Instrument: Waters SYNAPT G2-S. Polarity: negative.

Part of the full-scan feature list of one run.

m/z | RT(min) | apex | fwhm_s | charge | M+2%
219.103 | 0.42 | 2.2e2 | 35 | - | -
950.682 | 0.60 | 5.4e2 | 32 | - | -
497.336 | 0.60 | 4.5e2 | 34 | - | -
328.183 | 0.60 | 3.7e2 | 125 | - | -
179.036 | 0.60 | 3.0e2 | 20 | - | -
281.106 | 0.60 | 2.9e2 | 14 | - | -
209.049 | 0.60 | 2.4e2 | 40 | - | -
210.042 | 0.60 | 2.3e2 | 35 | - | -
565.323 | 0.60 | 2.1e2 | 35 | - | -
213.114 | 0.65 | 5.0e2 | 29 | - | -
211.098 | 0.65 | 4.4e2 | 17 | - | -
157.012 | 0.65 | 4.4e2 | 20 | - | -
283.155 | 0.65 | 3.7e2 | 37 | - | -
267.125 | 0.65 | 3.6e2 | 20 | - | -
151.040 | 0.65 | 3.4e2 | 26 | - | -
181.012 | 0.65 | 3.3e2 | 47 | - | -
214.019 | 0.65 | 2.0e2 | 38 | - | -
365.199 | 0.70 | 4.7e2 | 18 | - | -
281.141 | 0.70 | 4.2e2 | 18 | - | -
293.140 | 0.70 | 4.2e2 | 18 | - | -
267.160 | 0.70 | 4.1e2 | 37 | - | -
283.192 | 0.70 | 4.0e2 | 34 | - | -
379.217 | 0.70 | 3.7e2 | 24 | - | -
255.160 | 0.70 | 3.6e2 | 32 | - | -
251.095 | 0.70 | 3.5e2 | 40 | - | -
301.167 | 0.70 | 3.5e2 | 32 | - | -
365.237 | 0.70 | 3.2e2 | 37 | - | -
201.113 | 0.70 | 3.2e2 | 79 | - | -
393.226 | 0.70 | 3.1e2 | 20 | - | -
469.284 | 0.70 | 3.0e2 | 78 | - | -
199.097 | 0.70 | 2.9e2 | 23 | - | -
343.214 | 0.70 | 2.8e2 | 18 | - | -
239.092 | 0.70 | 2.6e2 | 17 | - | -
371.244 | 0.70 | 2.5e2 | 67 | - | -
354.217 | 0.70 | 2.4e2 | 26 | - | -
411.164 | 0.70 | 2.1e2 | 29 | - | -
310.931 | 0.70 | 2.0e2 | 23 | - | -
311.224 | 0.75 | 3.6e2 | 23 | - | -
287.223 | 0.75 | 2.2e2 | 49 | - | -
475.173 | 0.81 | 3.2e2 | 20 | - | -
